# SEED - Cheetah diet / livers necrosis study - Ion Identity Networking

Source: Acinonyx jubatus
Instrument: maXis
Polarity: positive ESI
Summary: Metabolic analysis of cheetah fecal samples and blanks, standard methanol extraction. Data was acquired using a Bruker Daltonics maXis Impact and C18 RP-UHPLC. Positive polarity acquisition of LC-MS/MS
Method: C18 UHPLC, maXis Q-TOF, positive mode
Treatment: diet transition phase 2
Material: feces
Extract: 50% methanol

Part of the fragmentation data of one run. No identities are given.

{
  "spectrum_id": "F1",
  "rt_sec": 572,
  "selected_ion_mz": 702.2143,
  "mz_array": [223.0633,281.0512,285.0114,299.0611,341.0150,355.0705,356.0708,359.0298,371.0995,429.0880],
  "intensity_array": [42,19,25,40,19,100,36,32,27,33]
}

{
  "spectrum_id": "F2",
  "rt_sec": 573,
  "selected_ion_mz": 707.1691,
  "mz_array": [223.0614,225.0569,299.0590,301.0609,355.0692,356.0724,357.0672,358.0689,361.0278,707.1688],
  "intensity_array": [4,4,3,3,5,5,7,3,3,100]
}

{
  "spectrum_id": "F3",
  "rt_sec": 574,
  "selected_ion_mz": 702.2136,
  "mz_array": [223.0647,281.0512,285.0108,299.0630,341.0194,355.0690,356.0703,359.0273,371.1015,429.0886],
  "intensity_array": [49,21,24,49,19,100,39,37,31,29]
}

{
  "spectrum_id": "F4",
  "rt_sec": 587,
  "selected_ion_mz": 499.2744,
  "mz_array": [80.9469,284.8178,497.3824,499.2737],
  "intensity_array": [4,5,10,100]
}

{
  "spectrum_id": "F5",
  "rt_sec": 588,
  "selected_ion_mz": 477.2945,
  "mz_array": [147.1193,148.1213,253.0425,254.0493,309.1056,310.1078,363.1764,365.1676,421.2332,461.2601],
  "intensity_array": [8,6,100,11,49,16,8,40,9,7]
}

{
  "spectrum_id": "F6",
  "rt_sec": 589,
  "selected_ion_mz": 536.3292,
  "mz_array": [253.0426,254.0445,282.2792,283.2854,299.3073,309.1062,310.1087,365.1682,366.1738,499.2747],
  "intensity_array": [39,14,100,18,16,59,18,61,18,28]
}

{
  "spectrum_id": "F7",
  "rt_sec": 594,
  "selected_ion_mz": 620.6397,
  "mz_array": [331.9545,393.9691,413.9764,415.9733,455.9855,475.9953,477.9906,540.0083,541.0082,558.0174],
  "intensity_array": [9,23,12,14,19,21,38,100,10,39]
}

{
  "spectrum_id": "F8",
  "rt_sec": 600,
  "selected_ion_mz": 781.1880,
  "mz_array": [223.0635,285.0097,299.0619,355.0695,356.0711,357.0690,358.0666,359.0292,431.0846,781.1880],
  "intensity_array": [7,4,7,7,10,10,5,6,5,100]
}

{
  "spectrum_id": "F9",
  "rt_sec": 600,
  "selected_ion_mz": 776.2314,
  "mz_array": [223.0641,281.0521,285.0088,299.0621,341.0170,355.0704,356.0713,359.0293,371.0999,429.0877],
  "intensity_array": [33,26,21,37,21,100,45,40,31,25]
}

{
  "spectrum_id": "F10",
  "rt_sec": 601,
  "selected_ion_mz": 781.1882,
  "mz_array": [299.0636,300.0615,355.0690,356.0730,357.0671,358.0661,360.0263,373.1001,431.0888,781.1878],
  "intensity_array": [8,6,16,11,15,5,4,4,4,100]
}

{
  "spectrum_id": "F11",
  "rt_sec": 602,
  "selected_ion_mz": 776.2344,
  "mz_array": [223.0649,285.0099,299.0621,341.0200,355.0696,356.0720,357.0680,359.0298,371.1009,429.0878],
  "intensity_array": [33,19,45,21,100,31,20,32,32,25]
}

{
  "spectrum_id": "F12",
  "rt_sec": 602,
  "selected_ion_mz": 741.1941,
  "mz_array": [149.0446,167.0556,225.0440,239.0949,281.0510,299.0623,300.0622,341.0179,359.0299,415.0383],
  "intensity_array": [33,29,22,26,34,100,29,24,38,36]
}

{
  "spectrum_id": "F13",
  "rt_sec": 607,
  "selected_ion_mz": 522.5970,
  "mz_array": [190.9024,270.3213,522.6010],
  "intensity_array": [15,7,100]
}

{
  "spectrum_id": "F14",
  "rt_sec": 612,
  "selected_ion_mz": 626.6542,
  "mz_array": [190.9033,283.2622,456.9974,477.9913,478.9982,541.0090,623.0323,623.9385,624.0343,625.0358],
  "intensity_array": [7,6,5,7,8,11,100,5,79,9]
}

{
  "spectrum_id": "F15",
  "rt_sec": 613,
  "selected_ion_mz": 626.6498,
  "mz_array": [125.9904,190.9013,476.9979,478.9943,541.0103,542.0144,559.0176,623.0293,624.0328,625.0266],
  "intensity_array": [6,15,7,9,17,7,12,100,85,14]
}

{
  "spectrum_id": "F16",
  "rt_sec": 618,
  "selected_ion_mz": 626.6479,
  "mz_array": [190.9010,394.9802,477.9987,541.0114,542.0065,559.0129,622.0319,623.0336,624.0338,625.0385],
  "intensity_array": [10,7,6,13,6,6,6,100,84,14]
}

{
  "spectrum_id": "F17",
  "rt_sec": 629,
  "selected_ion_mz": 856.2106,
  "mz_array": [299.0633,355.0704,356.0677,357.0704,358.0654,360.0318,361.0266,371.1049,373.0991,856.2061],
  "intensity_array": [10,31,29,49,17,15,17,10,11,100]
}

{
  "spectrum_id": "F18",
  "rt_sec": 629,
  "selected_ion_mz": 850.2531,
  "mz_array": [223.0630,285.0086,299.0623,341.0202,355.0701,356.0692,357.0694,359.0295,371.1004,429.0868],
  "intensity_array": [20,18,33,16,100,31,24,33,35,18]
}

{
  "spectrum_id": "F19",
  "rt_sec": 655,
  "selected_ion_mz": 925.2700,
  "mz_array": [299.0612,355.0700,356.0726,357.0672,359.0276,371.1013,372.1058,429.0862,445.1176,922.0106],
  "intensity_array": [25,100,38,18,29,59,18,40,18,45]
}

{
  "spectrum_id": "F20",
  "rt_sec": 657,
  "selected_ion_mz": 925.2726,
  "mz_array": [223.0639,299.0621,355.0706,356.0699,357.0692,359.0267,371.1015,372.1022,429.0873,922.0115],
  "intensity_array": [19,26,100,31,20,35,50,19,31,20]
}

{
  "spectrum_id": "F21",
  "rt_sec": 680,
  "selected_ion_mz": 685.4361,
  "mz_array": [685.4363],
  "intensity_array": [100]
}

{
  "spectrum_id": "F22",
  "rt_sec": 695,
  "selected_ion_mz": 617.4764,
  "mz_array": [393.9675,475.9928,477.9904,540.0106,559.5188,560.5201,561.5216,615.5811],
  "intensity_array": [4,4,4,13,100,36,5,7]
}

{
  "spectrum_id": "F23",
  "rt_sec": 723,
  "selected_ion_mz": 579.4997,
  "mz_array": [90.9767,206.8966,218.9211,576.4191,577.4003,579.4973],
  "intensity_array": [9,7,5,5,9,100]
}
